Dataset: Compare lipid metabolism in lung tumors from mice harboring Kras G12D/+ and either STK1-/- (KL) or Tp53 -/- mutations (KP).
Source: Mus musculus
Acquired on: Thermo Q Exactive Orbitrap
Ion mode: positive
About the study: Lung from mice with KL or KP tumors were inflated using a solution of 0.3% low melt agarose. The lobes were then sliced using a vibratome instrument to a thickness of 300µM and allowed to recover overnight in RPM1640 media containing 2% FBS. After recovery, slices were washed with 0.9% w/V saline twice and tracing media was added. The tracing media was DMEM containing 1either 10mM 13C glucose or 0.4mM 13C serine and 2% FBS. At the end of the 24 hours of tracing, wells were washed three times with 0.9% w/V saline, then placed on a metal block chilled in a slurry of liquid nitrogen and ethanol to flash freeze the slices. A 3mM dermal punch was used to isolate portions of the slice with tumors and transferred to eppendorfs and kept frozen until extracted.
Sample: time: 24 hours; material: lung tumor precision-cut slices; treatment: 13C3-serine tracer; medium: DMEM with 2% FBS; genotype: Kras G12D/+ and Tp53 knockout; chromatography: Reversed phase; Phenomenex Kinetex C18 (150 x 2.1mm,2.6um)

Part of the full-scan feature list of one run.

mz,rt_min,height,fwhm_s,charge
1074.773,13.30,1.3e6,5,1
1276.353,13.30,1.1e6,9,-
901.726,13.30,7.2e5,6,1
1280.350,13.30,6.7e5,10,1
582.582,13.30,6.3e5,5,-
619.529,13.31,4.8e6,6,1
718.610,13.31,3.4e6,6,1
632.597,13.31,1.7e6,5,1
745.621,13.31,1.1e6,5,1
682.633,13.31,1.0e6,5,1
540.534,13.31,9.7e5,5,-
673.591,13.31,7.8e5,10,-
959.864,13.31,7.6e5,19,-
616.529,13.32,2.4e6,5,1
614.586,13.32,1.1e6,6,1
1569.264,13.33,7.5e5,9,-
686.571,13.34,6.1e6,7,1
1574.329,13.34,2.6e6,4,1
832.663,13.34,2.3e6,4,1
669.544,13.34,8.6e5,5,-
939.724,13.34,7.8e5,6,-
938.723,13.34,7.6e5,9,-
808.620,13.34,6.9e5,7,-
860.636,13.34,6.5e5,4,-
801.685,13.34,2.8e6,5,1
630.618,13.34,2.8e6,5,1
850.667,13.34,2.8e6,6,1
648.629,13.34,2.0e6,6,1
828.646,13.34,1.4e6,12,1
1279.351,13.34,1.1e6,6,-
888.645,13.34,6.4e5,6,-
1543.250,13.35,6.6e5,4,-
1561.299,13.35,6.6e5,4,-
695.573,13.36,8.1e5,14,-
1680.342,13.38,1.2e6,7,1
1585.316,13.38,9.2e5,4,-
821.733,13.38,8.2e5,6,-
1587.314,13.38,7.8e5,6,1
1625.349,13.38,7.5e5,4,-
1570.269,13.38,7.1e5,10,-
1544.253,13.38,7.1e5,6,1
1636.421,13.39,1.7e6,5,1
825.747,13.39,1.1e6,7,-
825.070,13.39,8.3e5,7,-
802.531,13.39,7.9e5,9,-
748.586,13.40,2.5e6,7,1
1593.266,13.40,1.5e6,7,1
837.671,13.41,4.6e6,10,-
1635.417,13.41,1.4e6,6,-
852.645,13.41,1.3e6,13,-
1547.244,13.41,1.3e6,5,1
1679.340,13.41,1.2e6,6,-
1648.342,13.41,8.0e5,7,1
1603.307,13.42,1.4e6,6,1
830.605,13.42,9.7e5,8,1
844.722,13.42,7.6e5,8,1
1638.342,13.43,6.4e5,7,-
824.614,13.44,6.9e6,7,1
756.589,13.45,5.4e6,13,1
851.640,13.45,2.4e6,12,-
849.656,13.45,1.5e6,9,-
802.573,13.45,7.5e5,6,-
579.581,13.45,6.3e5,8,-
626.635,13.47,1.8e6,8,-
838.676,13.47,9.8e5,13,-
848.650,13.48,2.6e6,10,-
796.666,13.48,7.9e5,7,-
888.646,13.48,7.3e5,7,-
836.615,13.48,6.8e5,5,-
863.815,13.48,6.6e5,19,-
807.610,13.48,2.7e6,10,-
648.555,13.48,1.2e6,5,-
608.624,13.48,1.2e6,5,-
860.637,13.48,7.9e5,3,1
649.622,13.49,1.2e6,4,-
792.567,13.49,1.1e6,63,-
611.560,13.49,9.1e5,6,-
855.784,13.49,7.6e5,8,-
651.553,13.49,7.1e5,6,-
1030.877,13.49,6.9e5,14,-
774.600,13.50,6.6e6,8,1
860.805,13.50,1.8e6,15,1
1630.327,13.50,9.3e5,6,-
782.606,13.51,6.0e6,8,1
806.607,13.51,4.5e6,10,-
912.837,13.51,2.5e6,15,1
758.606,13.51,2.1e6,9,1
646.598,13.51,9.5e5,5,-
600.519,13.51,8.8e5,6,-
854.719,13.51,8.1e5,10,-
800.653,13.52,7.2e6,13,1
825.655,13.52,5.1e6,9,1
954.848,13.52,4.2e6,34,-
1160.002,13.52,4.1e6,5,1
607.469,13.52,3.2e6,5,1
624.556,13.52,1.8e6,7,1
544.530,13.52,1.8e6,5,-
1155.047,13.52,1.4e6,5,1
589.518,13.52,1.1e6,7,-
598.540,13.52,8.0e5,7,-
668.530,13.52,7.7e5,4,-
808.612,13.52,7.1e5,7,-
818.684,13.53,2.6e6,6,1
645.545,13.53,1.8e6,8,1
1629.323,13.53,7.9e5,4,-
578.513,13.53,6.2e5,8,-
784.612,13.54,9.3e5,7,-
940.832,13.54,7.6e5,39,-
871.625,13.54,7.0e5,7,-
509.493,13.54,3.6e6,5,1
955.851,13.54,3.2e6,38,-
527.503,13.54,2.5e6,5,1
744.590,13.54,1.3e6,12,-
624.628,13.54,1.2e6,5,1
545.533,13.54,6.9e5,6,-
858.678,13.55,9.8e5,5,1
868.724,13.55,7.5e5,10,-
725.396,13.56,5.5e6,6,1
797.652,13.56,1.2e6,6,-
1653.382,13.57,9.1e5,5,1
745.594,13.57,6.5e5,12,-
975.753,13.58,4.1e6,6,1
787.606,13.59,1.9e6,15,-
642.578,13.59,1.4e6,5,1
794.642,13.60,1.5e6,7,1
1050.773,13.60,8.3e5,7,1
938.792,13.60,6.3e5,19,-
974.750,13.61,6.3e6,6,-
861.681,13.61,5.2e6,7,1
801.620,13.61,3.9e6,7,1
850.668,13.61,3.8e6,9,1
722.680,13.61,3.7e6,24,-
668.655,13.61,2.6e6,6,1
920.709,13.61,2.5e6,17,-
972.801,13.61,2.1e6,19,-
650.644,13.61,1.8e6,6,1
903.732,13.61,1.4e6,21,-
941.802,13.61,1.2e6,7,1
852.690,13.61,1.1e6,4,1
713.591,13.61,9.4e5,12,-
579.582,13.61,9.3e5,5,-
996.731,13.61,6.8e5,4,-
833.710,13.61,7.3e6,7,-
901.725,13.61,5.0e6,24,-
568.529,13.61,1.7e6,6,1
1652.377,13.61,8.3e5,8,-
976.814,13.62,1.2e6,17,-
929.790,13.62,9.9e5,15,-
834.679,13.62,7.5e5,4,-
852.743,13.62,6.5e5,27,-
800.616,13.63,6.7e6,7,-
905.799,13.63,8.0e5,19,-
716.522,13.63,7.0e5,16,-
663.475,13.63,6.8e5,3,-
723.684,13.64,1.9e6,16,-
712.587,13.64,1.6e6,12,-
820.663,13.64,9.3e5,6,-
877.662,13.64,8.5e5,27,-
852.673,13.64,6.2e5,4,-
597.601,13.65,4.0e6,5,-
834.713,13.65,3.6e6,7,1
780.671,13.65,2.9e6,5,1
647.500,13.65,2.6e6,6,1
833.241,13.65,2.5e6,5,1
917.701,13.65,2.2e6,9,-
848.615,13.65,1.8e6,8,1
694.670,13.65,8.6e5,5,-
907.806,13.65,7.5e5,14,-
856.723,13.66,4.2e6,5,1
902.728,13.66,3.4e6,23,-
598.604,13.66,3.2e6,6,1
832.240,13.66,2.7e6,5,-
794.571,13.66,6.7e5,10,-
618.618,13.66,6.7e5,5,-
633.485,13.66,6.7e5,4,-
617.511,13.67,5.4e6,6,1
596.597,13.67,5.2e6,6,-
595.529,13.67,5.2e6,6,1
859.726,13.67,3.5e6,6,1
684.569,13.67,2.4e6,5,1
705.661,13.67,2.0e6,5,1
921.712,13.67,1.8e6,17,-
1550.342,13.67,1.5e6,6,1
566.550,13.67,9.3e5,5,-
1525.349,13.67,8.2e5,6,-
759.637,13.67,8.2e5,6,-
1547.332,13.67,7.3e5,7,1
1292.219,13.68,4.8e6,5,1
826.668,13.68,3.1e6,12,1
610.592,13.68,3.0e6,6,1
1314.201,13.68,2.8e6,4,1
864.645,13.68,1.4e6,15,-
891.667,13.68,1.3e6,8,-
904.795,13.68,1.0e6,17,-
1528.358,13.68,9.9e5,6,1
756.551,13.68,7.9e5,10,-
1263.118,13.68,7.2e5,4,1
939.797,13.68,6.3e5,5,-
845.673,13.69,8.9e5,8,-
784.621,13.69,7.1e5,13,-
